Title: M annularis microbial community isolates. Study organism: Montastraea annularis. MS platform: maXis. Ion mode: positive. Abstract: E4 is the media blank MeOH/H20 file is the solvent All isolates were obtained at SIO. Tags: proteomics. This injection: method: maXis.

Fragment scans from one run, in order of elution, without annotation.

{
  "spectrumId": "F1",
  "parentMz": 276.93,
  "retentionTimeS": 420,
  "mz": [180.95, 193.93, 198.93, 213.92, 216.94, 216.96, 232.93, 234.95, 235.08, 236.95, 243.93, 252.96, 253.91, 257.47, 257.97, 270.95, 276.99, 277.17],
  "abundance": [48, 43, 93, 40, 41, 48, 65, 100, 41, 72, 46, 52, 45, 43, 66, 48, 46, 41]
}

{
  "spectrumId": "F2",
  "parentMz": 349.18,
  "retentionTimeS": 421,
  "mz": [162.40, 185.73, 220.94, 238.88, 242.93, 252.93, 254.91, 255.41, 292.02, 299.42, 307.23, 309.21, 321.90, 330.38, 331.88, 337.38, 347.23, 349.18],
  "abundance": [21, 21, 21, 22, 22, 24, 18, 15, 18, 21, 19, 21, 21, 20, 24, 28, 24, 100]
}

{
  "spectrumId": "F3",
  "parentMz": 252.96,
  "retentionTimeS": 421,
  "mz": [136.00, 176.90, 183.93, 193.96, 198.93, 199.92, 201.45, 202.63, 214.91, 216.94, 218.92, 230.44, 231.26, 234.95, 235.95, 240.95, 250.94, 251.44],
  "abundance": [20, 20, 24, 27, 32, 21, 24, 25, 37, 44, 23, 20, 20, 100, 21, 19, 36, 24]
}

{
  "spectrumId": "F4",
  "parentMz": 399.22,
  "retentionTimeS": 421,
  "mz": [129.99, 224.20, 241.90, 258.90, 269.19, 287.19, 290.90, 307.10, 311.91, 326.36, 329.90, 336.86, 340.87, 342.39, 346.86, 374.81, 389.87, 399.22],
  "abundance": [40, 40, 40, 35, 48, 35, 37, 37, 45, 40, 55, 41, 35, 39, 35, 40, 43, 100]
}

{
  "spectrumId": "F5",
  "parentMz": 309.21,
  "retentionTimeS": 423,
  "mz": [114.41, 191.11, 195.13, 238.93, 250.41, 250.74, 251.90, 269.92, 278.91, 285.30, 286.93, 290.89, 295.42, 301.91, 306.43, 309.13, 309.21, 309.56],
  "abundance": [25, 29, 25, 26, 24, 22, 23, 23, 22, 25, 45, 22, 26, 22, 23, 24, 100, 25]
}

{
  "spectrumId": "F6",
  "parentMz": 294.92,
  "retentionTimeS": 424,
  "mz": [158.93, 185.89, 186.93, 214.92, 230.94, 232.93, 235.40, 237.89, 250.94, 251.91, 252.91, 255.94, 257.50, 257.92, 263.42, 269.92, 274.43, 274.93],
  "abundance": [50, 48, 68, 82, 41, 59, 46, 44, 46, 71, 49, 42, 45, 44, 44, 100, 50, 52]
}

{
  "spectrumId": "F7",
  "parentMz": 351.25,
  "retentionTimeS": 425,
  "mz": [157.46, 194.91, 203.91, 274.40, 291.89, 293.37, 293.89, 297.92, 299.91, 309.87, 311.89, 312.94, 313.89, 319.02, 321.40, 326.89, 349.18, 351.25],
  "abundance": [51, 42, 43, 45, 54, 44, 45, 55, 47, 42, 44, 60, 42, 42, 44, 65, 100, 72]
}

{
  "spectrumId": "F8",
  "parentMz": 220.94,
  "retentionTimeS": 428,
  "mz": [106.98, 122.76, 134.94, 152.95, 156.97, 162.94, 171.99, 174.99, 180.06, 180.95, 181.95, 184.96, 190.42, 198.00, 198.95, 200.93, 212.93, 216.00],
  "abundance": [45, 35, 56, 53, 41, 44, 59, 46, 41, 100, 31, 55, 62, 30, 46, 49, 42, 40]
}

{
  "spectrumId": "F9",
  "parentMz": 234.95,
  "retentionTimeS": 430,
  "mz": [111.58, 152.94, 164.93, 167.92, 171.95, 178.95, 180.89, 193.95, 194.95, 198.94, 200.95, 214.39, 216.93, 219.10, 222.94, 223.03, 232.94, 234.95],
  "abundance": [42, 29, 44, 31, 38, 24, 24, 40, 32, 39, 60, 39, 34, 27, 47, 34, 31, 100]
}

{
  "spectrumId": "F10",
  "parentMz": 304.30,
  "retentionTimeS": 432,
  "mz": [158.98, 204.93, 219.03, 227.89, 237.88, 241.88, 245.89, 256.87, 257.93, 260.95, 266.91, 271.93, 272.89, 275.90, 276.89, 292.40, 300.95, 304.30],
  "abundance": [48, 45, 57, 46, 43, 48, 100, 56, 63, 52, 44, 55, 69, 45, 62, 58, 48, 97]
}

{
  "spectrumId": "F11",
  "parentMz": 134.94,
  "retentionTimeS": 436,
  "mz": [106.07, 110.20, 116.93, 132.08, 134.94],
  "abundance": [52, 32, 41, 100, 57]
}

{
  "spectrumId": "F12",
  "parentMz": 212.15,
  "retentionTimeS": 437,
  "mz": [125.61, 132.23, 152.96, 157.95, 158.93, 163.97, 166.95, 170.94, 173.52, 173.94, 176.46, 177.97, 179.06, 179.11, 187.96, 193.96, 200.95, 211.96],
  "abundance": [72, 72, 75, 74, 88, 90, 100, 76, 66, 78, 66, 90, 88, 72, 65, 75, 69, 72]
}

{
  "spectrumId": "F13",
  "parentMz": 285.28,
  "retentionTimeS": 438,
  "mz": [234.98, 241.01, 242.63, 246.93, 247.25, 251.91, 252.41, 252.91, 255.42, 260.92, 261.41, 261.94, 264.44, 265.17, 267.96, 269.92, 273.93, 285.27],
  "abundance": [32, 41, 29, 33, 33, 31, 35, 38, 36, 35, 37, 33, 36, 31, 32, 100, 32, 36]
}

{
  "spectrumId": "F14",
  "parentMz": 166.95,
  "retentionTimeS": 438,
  "mz": [97.96, 120.86, 123.49, 125.64, 125.99, 126.02, 131.96, 132.49, 134.99, 141.49, 141.95, 144.00, 145.05, 149.07, 162.01],
  "abundance": [29, 33, 34, 29, 100, 27, 20, 32, 35, 31, 25, 86, 6, 27, 23]
}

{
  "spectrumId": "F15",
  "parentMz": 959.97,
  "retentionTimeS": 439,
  "mz": [107.97, 109.56, 184.99, 594.67, 679.68, 722.91, 792.60, 811.65, 812.18, 816.64, 819.12, 828.67, 843.64, 846.60, 877.66, 898.90, 959.78, 959.96],
  "abundance": [19, 14, 19, 35, 30, 23, 15, 19, 24, 14, 21, 16, 21, 18, 18, 15, 19, 100]
}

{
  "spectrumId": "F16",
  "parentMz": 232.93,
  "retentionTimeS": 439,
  "mz": [138.95, 157.94, 162.95, 166.94, 182.04, 184.96, 185.98, 186.92, 199.94, 201.93, 202.95, 210.15, 210.93, 211.61, 214.92, 216.44, 221.15, 232.93],
  "abundance": [70, 87, 66, 64, 74, 70, 67, 66, 67, 77, 73, 87, 67, 100, 76, 69, 80, 93]
}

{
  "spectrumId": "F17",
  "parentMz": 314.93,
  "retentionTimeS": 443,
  "mz": [158.89, 175.11, 192.39, 214.93, 246.87, 255.52, 255.93, 265.40, 275.62, 276.91, 282.90, 283.89, 289.80, 291.41, 291.91, 292.97, 294.92, 300.90],
  "abundance": [46, 37, 39, 71, 42, 54, 42, 42, 50, 46, 38, 46, 54, 46, 53, 40, 100, 53]
}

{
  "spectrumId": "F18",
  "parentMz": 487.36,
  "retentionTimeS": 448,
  "mz": [311.55, 311.90, 340.85, 369.89, 385.11, 394.68, 394.85, 397.75, 403.16, 411.84, 429.86, 442.19, 446.87, 460.19, 464.88, 466.87, 475.50, 487.36],
  "abundance": [49, 45, 56, 45, 48, 42, 46, 50, 48, 46, 42, 47, 54, 51, 100, 47, 49, 66]
}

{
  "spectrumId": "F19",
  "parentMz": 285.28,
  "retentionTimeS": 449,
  "mz": [128.80, 177.16, 177.35, 206.88, 224.90, 225.92, 229.92, 231.11, 233.90, 235.95, 239.90, 242.90, 244.94, 253.13, 260.91, 267.16, 270.42, 285.28],
  "abundance": [43, 51, 43, 50, 41, 58, 52, 49, 42, 52, 46, 51, 61, 43, 39, 43, 100, 48]
}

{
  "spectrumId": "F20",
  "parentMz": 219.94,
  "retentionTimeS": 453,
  "mz": [120.44, 134.94, 136.93, 156.08, 165.46, 170.96, 180.96, 183.44, 184.96, 198.96, 200.92, 202.93, 203.93, 207.32, 208.10, 214.92, 215.87, 216.97],
  "abundance": [42, 65, 51, 56, 59, 39, 52, 64, 100, 58, 41, 51, 43, 39, 39, 41, 39, 51]
}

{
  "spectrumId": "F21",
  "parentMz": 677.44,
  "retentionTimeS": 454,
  "mz": [223.10, 418.82, 425.84, 525.20, 540.74, 551.91, 553.78, 577.41, 578.22, 590.73, 600.32, 604.43, 611.74, 613.75, 616.75, 646.75, 650.83, 677.45],
  "abundance": [33, 26, 34, 38, 32, 32, 37, 23, 40, 20, 21, 20, 26, 26, 25, 28, 25, 100]
}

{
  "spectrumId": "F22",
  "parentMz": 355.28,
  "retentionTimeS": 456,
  "mz": [95.08, 212.92, 228.98, 249.11, 256.18, 289.94, 295.59, 302.60, 304.91, 311.89, 312.77, 312.93, 316.01, 331.89, 332.24, 336.39, 353.18, 355.29],
  "abundance": [44, 76, 58, 72, 50, 40, 49, 39, 51, 57, 49, 49, 40, 43, 40, 51, 40, 100]
}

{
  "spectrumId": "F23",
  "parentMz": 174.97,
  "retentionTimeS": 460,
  "mz": [101.96, 114.01, 125.01, 132.00, 141.54, 149.48, 152.00, 152.95, 153.10, 153.96, 154.96, 155.45, 156.97, 158.96, 161.00, 172.96, 174.97, 175.13],
  "abundance": [42, 38, 40, 48, 46, 39, 39, 44, 51, 41, 39, 35, 35, 35, 49, 57, 100, 41]
}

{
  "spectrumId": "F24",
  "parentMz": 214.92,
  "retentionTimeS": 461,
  "mz": [125.27, 148.74, 156.92, 156.97, 172.60, 176.94, 179.96, 183.09, 183.95, 184.24, 191.94, 192.44, 193.19, 200.94, 206.07, 211.21, 212.15, 213.14],
  "abundance": [29, 23, 22, 26, 35, 22, 28, 38, 32, 35, 36, 35, 29, 100, 24, 35, 34, 41]
}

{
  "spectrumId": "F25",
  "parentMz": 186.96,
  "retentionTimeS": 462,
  "mz": [115.95, 134.95, 137.96, 143.96, 146.96, 147.93, 148.94, 153.96, 153.98, 161.97, 164.48, 172.97, 174.99, 175.95, 176.48, 181.69, 184.97, 185.10],
  "abundance": [49, 90, 42, 53, 38, 44, 38, 46, 63, 38, 100, 65, 42, 49, 40, 52, 79, 39]
}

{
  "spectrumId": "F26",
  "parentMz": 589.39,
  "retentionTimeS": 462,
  "mz": [204.42, 322.88, 334.86, 354.63, 385.34, 404.84, 406.01, 418.84, 450.82, 470.78, 478.84, 488.82, 494.79, 519.20, 523.83, 561.26, 566.21, 589.40],
  "abundance": [32, 50, 35, 40, 40, 38, 36, 45, 37, 51, 49, 33, 47, 34, 43, 45, 35, 100]
}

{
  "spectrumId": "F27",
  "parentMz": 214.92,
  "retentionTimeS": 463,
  "mz": [125.99, 126.99, 157.93, 165.08, 172.63, 176.56, 182.93, 184.48, 184.95, 192.44, 192.98, 200.95, 201.06, 203.14, 212.15, 212.64, 213.14, 215.13],
  "abundance": [34, 33, 37, 30, 37, 39, 36, 36, 42, 35, 39, 63, 43, 62, 35, 35, 100, 36]
}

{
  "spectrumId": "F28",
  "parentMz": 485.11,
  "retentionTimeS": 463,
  "mz": [98.15, 140.96, 273.98, 279.10, 350.86, 368.90, 371.84, 389.86, 392.84, 401.16, 409.01, 412.89, 440.38, 446.86, 450.32, 464.87, 482.80, 485.11],
  "abundance": [24, 31, 26, 26, 24, 24, 26, 29, 23, 25, 31, 25, 30, 24, 29, 34, 27, 100]
}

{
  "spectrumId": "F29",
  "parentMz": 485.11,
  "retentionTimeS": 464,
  "mz": [197.32, 302.40, 314.78, 350.95, 351.37, 368.89, 401.14, 416.85, 424.20, 430.91, 434.02, 434.84, 446.87, 449.82, 464.87, 482.31, 483.30, 485.11],
  "abundance": [23, 23, 24, 29, 32, 38, 25, 29, 24, 26, 26, 29, 28, 31, 47, 25, 28, 100]
}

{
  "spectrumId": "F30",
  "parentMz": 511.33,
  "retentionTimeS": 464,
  "mz": [304.91, 332.91, 340.89, 350.85, 368.87, 373.97, 395.86, 396.83, 407.14, 413.00, 415.25, 429.85, 464.82, 465.22, 492.19, 511.10, 511.24, 511.32],
  "abundance": [68, 97, 88, 63, 65, 55, 80, 95, 63, 83, 72, 65, 70, 100, 78, 82, 57, 72]
}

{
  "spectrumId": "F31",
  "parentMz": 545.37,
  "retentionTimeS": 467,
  "mz": [320.88, 349.63, 363.84, 381.86, 401.15, 421.86, 442.86, 465.85, 468.84, 471.81, 475.26, 498.52, 499.26, 501.25, 508.33, 526.30, 543.11, 545.37],
  "abundance": [55, 52, 56, 55, 38, 41, 41, 42, 47, 47, 38, 47, 58, 54, 38, 57, 46, 100]
}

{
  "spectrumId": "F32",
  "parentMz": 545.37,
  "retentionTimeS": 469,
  "mz": [121.01, 200.12, 294.37, 302.41, 330.39, 374.84, 412.83, 429.84, 449.88, 453.65, 457.25, 463.82, 472.83, 474.85, 488.80, 498.50, 508.00, 545.38],
  "abundance": [29, 30, 37, 23, 27, 26, 28, 25, 27, 27, 29, 23, 29, 25, 30, 51, 32, 100]
}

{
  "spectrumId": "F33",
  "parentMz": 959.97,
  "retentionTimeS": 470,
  "mz": [356.89, 524.25, 569.33, 734.65, 756.64, 806.14, 811.68, 824.70, 836.09, 838.14, 844.62, 868.10, 871.63, 890.68, 915.62, 928.10, 956.64, 959.96],
  "abundance": [42, 33, 35, 26, 21, 35, 29, 26, 34, 22, 25, 28, 22, 26, 24, 27, 26, 100]
}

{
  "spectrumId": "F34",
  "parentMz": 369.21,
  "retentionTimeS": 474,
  "mz": [106.02, 209.05, 220.94, 247.15, 258.52, 290.90, 291.40, 291.91, 292.91, 299.03, 305.00, 309.88, 315.06, 353.88, 366.32, 367.20, 367.24, 369.21],
  "abundance": [15, 14, 14, 13, 14, 13, 14, 16, 17, 12, 12, 15, 15, 14, 12, 14, 13, 100]
}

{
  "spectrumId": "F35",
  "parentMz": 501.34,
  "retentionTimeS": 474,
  "mz": [322.87, 338.88, 354.87, 357.83, 379.16, 395.81, 397.16, 412.26, 414.06, 422.27, 428.85, 438.86, 439.61, 447.73, 451.21, 461.18, 490.09, 501.33],
  "abundance": [29, 40, 31, 24, 60, 42, 24, 24, 27, 32, 25, 37, 26, 21, 31, 26, 43, 100]
}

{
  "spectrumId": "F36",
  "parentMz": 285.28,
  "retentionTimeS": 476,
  "mz": [128.95, 148.40, 215.10, 217.43, 234.95, 241.91, 243.42, 247.93, 251.43, 252.43, 260.43, 262.92, 265.93, 268.87, 269.92, 270.92, 271.56, 285.34],
  "abundance": [26, 43, 28, 45, 34, 35, 34, 28, 41, 35, 43, 38, 27, 27, 100, 28, 30, 32]
}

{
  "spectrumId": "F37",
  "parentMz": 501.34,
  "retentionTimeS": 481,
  "mz": [275.15, 299.91, 318.85, 342.37, 354.23, 368.88, 371.83, 398.87, 414.84, 421.36, 421.84, 424.86, 480.81, 482.93, 487.22, 488.81, 499.32, 501.34],
  "abundance": [31, 40, 40, 55, 38, 43, 43, 57, 43, 32, 37, 32, 31, 45, 31, 57, 31, 100]
}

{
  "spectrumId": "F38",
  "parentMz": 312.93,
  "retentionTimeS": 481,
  "mz": [108.93, 177.59, 187.16, 220.95, 225.22, 264.93, 269.63, 271.96, 277.90, 283.89, 286.93, 292.88, 294.93, 295.19, 299.08, 308.91, 312.93, 313.17],
  "abundance": [51, 55, 60, 59, 63, 55, 69, 53, 57, 68, 65, 56, 56, 49, 55, 51, 80, 100]
}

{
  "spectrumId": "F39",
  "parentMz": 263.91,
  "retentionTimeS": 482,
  "mz": [184.94, 188.42, 194.93, 201.92, 208.02, 212.14, 220.91, 221.93, 223.65, 229.94, 231.26, 234.94, 239.94, 242.97, 243.15, 243.41, 244.94, 248.95],
  "abundance": [48, 46, 56, 34, 54, 47, 46, 100, 36, 49, 42, 39, 49, 46, 47, 44, 47, 35]
}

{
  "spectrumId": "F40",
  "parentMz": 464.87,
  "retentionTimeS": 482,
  "mz": [315.13, 325.02, 339.07, 366.14, 366.41, 366.87, 377.83, 385.29, 403.51, 412.17, 419.83, 425.16, 425.83, 434.85, 455.31, 461.36, 463.30, 463.33],
  "abundance": [61, 58, 86, 58, 58, 78, 57, 55, 78, 71, 75, 64, 83, 64, 80, 57, 100, 61]
}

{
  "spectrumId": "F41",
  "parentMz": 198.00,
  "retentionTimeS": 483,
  "mz": [95.97, 134.95, 138.96, 152.95, 156.08, 156.96, 158.93, 161.96, 170.08, 170.97, 174.97, 175.95, 175.97, 176.46, 177.96, 178.64, 183.98, 198.01],
  "abundance": [31, 38, 42, 33, 35, 70, 32, 37, 40, 37, 100, 35, 70, 37, 41, 43, 32, 35]
}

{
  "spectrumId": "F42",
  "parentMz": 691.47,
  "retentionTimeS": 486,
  "mz": [195.09, 334.86, 357.14, 423.00, 425.22, 506.73, 532.81, 554.85, 562.39, 576.82, 613.47, 657.74, 660.73, 673.75, 676.73, 691.37, 691.46, 691.52],
  "abundance": [31, 27, 26, 30, 30, 42, 30, 30, 25, 29, 28, 24, 32, 31, 34, 34, 100, 34]
}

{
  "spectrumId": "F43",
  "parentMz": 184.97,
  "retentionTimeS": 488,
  "mz": [100.97, 106.96, 111.25, 114.96, 116.93, 123.06, 124.97, 125.97, 125.99, 143.00, 159.59, 160.95, 161.57, 161.97, 162.01, 166.96, 175.95, 185.03],
  "abundance": [42, 42, 52, 46, 47, 40, 43, 39, 55, 100, 50, 44, 41, 77, 75, 45, 57, 43]
}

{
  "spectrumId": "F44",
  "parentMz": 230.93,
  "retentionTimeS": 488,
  "mz": [146.92, 158.92, 172.41, 175.13, 177.41, 187.62, 194.46, 194.95, 207.15, 208.10, 208.44, 209.95, 212.46, 212.67, 214.94, 218.91, 219.94, 229.27],
  "abundance": [57, 49, 55, 51, 47, 48, 59, 43, 52, 44, 51, 53, 63, 62, 54, 52, 100, 50]
}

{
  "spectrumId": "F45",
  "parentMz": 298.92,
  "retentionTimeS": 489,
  "mz": [114.42, 139.08, 176.94, 184.23, 210.90, 216.95, 232.92, 248.95, 250.95, 251.93, 258.93, 259.25, 261.90, 262.95, 263.25, 267.39, 273.92, 299.16],
  "abundance": [51, 64, 61, 47, 48, 58, 52, 51, 100, 46, 48, 48, 53, 46, 58, 59, 51, 47]
}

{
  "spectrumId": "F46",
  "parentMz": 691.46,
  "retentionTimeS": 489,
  "mz": [113.82, 123.12, 128.92, 220.93, 229.03, 476.87, 518.50, 524.66, 587.17, 590.31, 592.72, 605.76, 607.72, 612.79, 646.45, 665.30, 687.38, 691.46],
  "abundance": [14, 16, 14, 12, 14, 11, 19, 13, 11, 13, 12, 14, 11, 11, 14, 14, 11, 100]
}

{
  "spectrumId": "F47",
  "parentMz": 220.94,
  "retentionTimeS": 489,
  "mz": [122.06, 126.98, 133.00, 147.06, 162.94, 164.94, 170.96, 173.40, 177.14, 180.95, 189.62, 193.97, 198.14, 198.96, 199.96, 200.92, 201.95, 202.45],
  "abundance": [34, 47, 40, 34, 51, 36, 39, 34, 47, 100, 42, 36, 38, 37, 37, 40, 39, 43]
}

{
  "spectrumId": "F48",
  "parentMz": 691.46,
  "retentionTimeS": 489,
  "mz": [186.98, 220.93, 250.58, 259.15, 482.82, 495.82, 506.73, 536.80, 574.77, 580.77, 585.75, 600.43, 621.80, 635.73, 646.73, 676.22, 676.73, 691.47],
  "abundance": [24, 34, 44, 25, 50, 50, 31, 27, 25, 46, 26, 24, 24, 32, 24, 23, 36, 100]
}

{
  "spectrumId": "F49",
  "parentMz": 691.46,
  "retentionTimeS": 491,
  "mz": [310.38, 352.39, 420.84, 493.78, 496.31, 502.81, 517.89, 558.69, 577.12, 592.85, 597.86, 601.20, 620.75, 626.78, 627.11, 631.75, 671.70, 691.46],
  "abundance": [25, 27, 22, 21, 35, 32, 28, 23, 27, 33, 25, 25, 25, 22, 27, 24, 28, 100]
}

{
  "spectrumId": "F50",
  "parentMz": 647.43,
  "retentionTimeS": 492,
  "mz": [245.12, 294.94, 309.91, 370.83, 434.74, 458.82, 467.48, 504.85, 506.77, 534.78, 538.32, 550.76, 553.73, 560.76, 575.72, 586.76, 604.73, 647.44],
  "abundance": [25, 25, 25, 31, 27, 25, 37, 22, 22, 28, 20, 25, 31, 27, 27, 27, 24, 100]
}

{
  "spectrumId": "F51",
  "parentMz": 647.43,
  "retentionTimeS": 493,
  "mz": [155.11, 261.15, 344.33, 381.80, 398.84, 453.91, 455.28, 491.86, 534.50, 534.86, 550.49, 563.06, 568.77, 584.80, 599.00, 637.35, 647.38, 647.44],
  "abundance": [29, 22, 28, 28, 22, 33, 38, 26, 19, 31, 28, 25, 31, 23, 20, 21, 27, 100]
}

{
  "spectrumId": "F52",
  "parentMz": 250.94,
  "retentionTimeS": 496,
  "mz": [124.99, 167.92, 168.91, 186.94, 191.94, 194.93, 198.93, 203.94, 208.43, 211.93, 214.94, 220.11, 220.94, 228.95, 230.93, 234.94, 239.94, 240.16],
  "abundance": [52, 58, 60, 59, 53, 49, 77, 54, 51, 53, 53, 56, 68, 54, 49, 64, 100, 56]
}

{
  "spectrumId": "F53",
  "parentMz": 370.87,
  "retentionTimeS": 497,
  "mz": [250.86, 284.88, 314.66, 314.91, 320.42, 321.40, 322.55, 322.90, 329.40, 334.88, 337.98, 339.45, 355.38, 357.87, 360.76, 369.26, 369.30, 371.19],
  "abundance": [39, 49, 51, 40, 36, 42, 52, 39, 44, 37, 45, 49, 49, 35, 50, 49, 100, 38]
}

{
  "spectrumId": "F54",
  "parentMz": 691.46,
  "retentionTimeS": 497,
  "mz": [322.85, 381.31, 412.79, 546.79, 558.81, 574.77, 590.72, 600.75, 601.70, 604.75, 610.78, 616.76, 626.86, 634.41, 652.20, 682.02, 691.32, 691.46],
  "abundance": [38, 27, 32, 29, 35, 30, 38, 20, 26, 20, 34, 23, 26, 37, 20, 23, 19, 100]
}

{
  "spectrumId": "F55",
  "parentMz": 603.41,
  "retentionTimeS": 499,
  "mz": [238.06, 344.87, 396.18, 419.58, 447.86, 472.78, 476.80, 526.78, 535.29, 536.77, 560.25, 560.88, 568.42, 571.10, 577.11, 578.27, 600.39, 603.41],
  "abundance": [26, 36, 27, 27, 36, 24, 35, 27, 31, 27, 65, 34, 27, 29, 26, 25, 28, 100]
}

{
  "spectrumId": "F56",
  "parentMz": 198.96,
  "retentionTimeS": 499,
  "mz": [100.61, 134.93, 138.97, 140.97, 142.06, 153.97, 155.98, 156.96, 157.96, 172.13, 172.98, 173.49, 174.97, 175.97, 176.97, 184.03, 184.46, 188.07],
  "abundance": [28, 27, 51, 26, 27, 27, 33, 100, 25, 28, 33, 30, 95, 33, 34, 30, 31, 25]
}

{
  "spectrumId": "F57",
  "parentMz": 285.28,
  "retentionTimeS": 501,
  "mz": [153.92, 199.69, 204.44, 204.74, 218.91, 222.42, 224.90, 225.00, 233.89, 240.92, 247.13, 260.92, 269.91, 269.93, 270.91, 271.91, 285.14, 285.58],
  "abundance": [55, 63, 51, 54, 57, 57, 64, 58, 63, 57, 64, 67, 63, 59, 61, 70, 100, 68]
}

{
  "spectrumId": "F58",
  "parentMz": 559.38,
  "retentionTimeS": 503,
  "mz": [226.95, 288.93, 314.59, 335.20, 428.13, 494.77, 495.44, 496.82, 498.13, 499.44, 500.83, 510.85, 513.39, 515.09, 533.26, 535.24, 535.81, 559.38],
  "abundance": [18, 15, 13, 12, 13, 13, 13, 11, 13, 13, 14, 13, 17, 14, 13, 13, 13, 100]
}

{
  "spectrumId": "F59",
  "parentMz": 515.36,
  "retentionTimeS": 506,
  "mz": [263.96, 266.87, 282.75, 332.83, 368.86, 380.34, 402.85, 410.81, 413.43, 414.82, 428.11, 433.17, 436.17, 444.84, 469.85, 488.81, 512.88, 515.36],
  "abundance": [40, 43, 36, 41, 34, 34, 35, 39, 38, 38, 36, 38, 35, 44, 41, 38, 53, 100]
}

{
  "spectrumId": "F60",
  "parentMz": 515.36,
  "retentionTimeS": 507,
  "mz": [177.27, 270.00, 303.60, 368.85, 376.99, 428.87, 432.83, 433.81, 444.33, 446.88, 447.21, 450.84, 458.14, 466.86, 467.81, 489.54, 492.86, 515.36],
  "abundance": [37, 25, 32, 23, 29, 27, 25, 24, 32, 29, 26, 27, 33, 24, 33, 28, 26, 100]
}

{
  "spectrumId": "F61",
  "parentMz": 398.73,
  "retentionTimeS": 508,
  "mz": [269.92, 303.40, 314.83, 314.89, 319.38, 332.85, 338.89, 339.17, 345.16, 363.26, 375.87, 380.94, 381.36, 389.72, 390.20, 398.38, 398.72, 398.76],
  "abundance": [75, 96, 84, 72, 77, 82, 79, 86, 100, 100, 79, 81, 82, 84, 74, 81, 75, 75]
}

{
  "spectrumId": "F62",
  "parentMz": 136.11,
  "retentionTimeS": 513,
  "mz": [133.98, 136.11],
  "abundance": [37, 100]
}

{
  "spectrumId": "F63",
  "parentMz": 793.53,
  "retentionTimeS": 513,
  "mz": [208.00, 259.84, 445.79, 548.82, 570.75, 575.13, 622.78, 626.79, 651.90, 663.72, 694.75, 699.72, 708.45, 728.69, 730.81, 732.64, 747.38, 793.54],
  "abundance": [27, 26, 20, 23, 15, 37, 14, 24, 19, 35, 19, 17, 22, 33, 15, 15, 17, 100]
}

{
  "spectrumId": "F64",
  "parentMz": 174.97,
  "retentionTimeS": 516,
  "mz": [108.95, 116.98, 135.93, 138.95, 140.95, 142.98, 149.49, 153.03, 156.96, 157.96, 158.01, 160.10, 163.97, 164.98, 166.95, 172.48, 174.98, 175.12],
  "abundance": [27, 25, 30, 38, 32, 27, 33, 33, 100, 34, 29, 26, 40, 33, 31, 32, 60, 32]
}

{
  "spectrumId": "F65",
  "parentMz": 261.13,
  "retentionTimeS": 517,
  "mz": [119.95, 149.02, 172.94, 200.94, 201.90, 203.15, 216.11, 221.92, 224.94, 230.93, 233.44, 235.95, 236.79, 254.94, 258.90, 259.10, 260.94, 261.13],
  "abundance": [32, 35, 39, 52, 32, 38, 60, 39, 44, 53, 44, 43, 41, 35, 37, 36, 42, 100]
}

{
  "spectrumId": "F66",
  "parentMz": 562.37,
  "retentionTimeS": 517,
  "mz": [247.16, 341.25, 356.75, 410.84, 445.91, 449.85, 469.84, 495.90, 498.86, 498.95, 501.77, 506.75, 507.83, 512.29, 522.41, 553.93, 559.42, 562.37],
  "abundance": [35, 52, 39, 32, 37, 52, 36, 37, 33, 45, 38, 40, 36, 46, 32, 32, 40, 100]
}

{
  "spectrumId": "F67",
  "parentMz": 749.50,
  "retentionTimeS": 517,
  "mz": [97.31, 308.23, 346.24, 457.82, 458.86, 459.80, 534.78, 562.98, 563.37, 645.22, 664.69, 665.21, 679.71, 691.19, 729.17, 733.60, 747.49, 749.51],
  "abundance": [40, 31, 47, 35, 37, 44, 44, 49, 49, 45, 44, 43, 35, 31, 37, 34, 36, 100]
}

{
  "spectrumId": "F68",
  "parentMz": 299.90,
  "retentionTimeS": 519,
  "mz": [172.61, 186.92, 194.91, 196.91, 212.92, 230.93, 236.44, 248.94, 251.94, 254.43, 258.92, 261.92, 263.88, 266.21, 270.42, 276.93, 288.89, 294.94],
  "abundance": [62, 42, 41, 39, 42, 39, 62, 100, 39, 39, 39, 43, 46, 40, 44, 35, 38, 45]
}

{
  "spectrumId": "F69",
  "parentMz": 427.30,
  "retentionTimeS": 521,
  "mz": [121.11, 249.31, 258.15, 296.02, 299.90, 329.86, 333.83, 348.37, 351.83, 364.91, 365.14, 376.02, 382.90, 385.84, 406.22, 414.51, 427.25, 427.30],
  "abundance": [31, 29, 31, 45, 32, 38, 29, 29, 29, 29, 28, 38, 29, 28, 31, 48, 38, 100]
}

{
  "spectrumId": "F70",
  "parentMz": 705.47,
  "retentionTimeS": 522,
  "mz": [256.90, 266.29, 301.21, 379.34, 428.80, 454.17, 466.84, 476.12, 494.82, 506.82, 515.85, 530.75, 546.82, 613.79, 622.73, 659.23, 702.47, 705.48],
  "abundance": [40, 39, 39, 36, 29, 39, 35, 33, 27, 27, 27, 27, 27, 35, 33, 33, 30, 100]
}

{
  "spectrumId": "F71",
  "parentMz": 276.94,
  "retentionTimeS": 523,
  "mz": [149.03, 165.90, 176.94, 180.94, 194.91, 203.45, 210.94, 212.92, 213.93, 214.93, 216.94, 216.98, 224.88, 232.93, 234.95, 245.92, 248.94, 260.13],
  "abundance": [41, 41, 39, 72, 41, 53, 56, 63, 100, 41, 39, 44, 49, 41, 41, 38, 40, 41]
}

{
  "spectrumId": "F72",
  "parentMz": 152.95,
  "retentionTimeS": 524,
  "mz": [106.07, 110.01, 129.02, 134.94, 151.13],
  "abundance": [55, 11, 60, 100, 43]
}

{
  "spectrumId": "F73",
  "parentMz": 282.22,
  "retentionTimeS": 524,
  "mz": [135.10, 140.90, 162.00, 168.18, 194.95, 203.17, 210.14, 213.04, 214.95, 227.11, 243.90, 248.17, 248.92, 259.59, 260.92, 269.92, 270.93, 282.22],
  "abundance": [30, 31, 35, 32, 34, 30, 37, 29, 30, 31, 30, 35, 33, 44, 37, 29, 33, 100]
}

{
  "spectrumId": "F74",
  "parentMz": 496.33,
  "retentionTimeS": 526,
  "mz": [123.09, 226.95, 304.38, 336.88, 368.38, 398.87, 408.85, 414.29, 442.46, 445.83, 452.19, 452.85, 455.79, 455.98, 475.14, 493.32, 496.32, 496.37],
  "abundance": [51, 55, 51, 44, 69, 42, 44, 52, 42, 43, 40, 45, 43, 58, 62, 40, 100, 44]
}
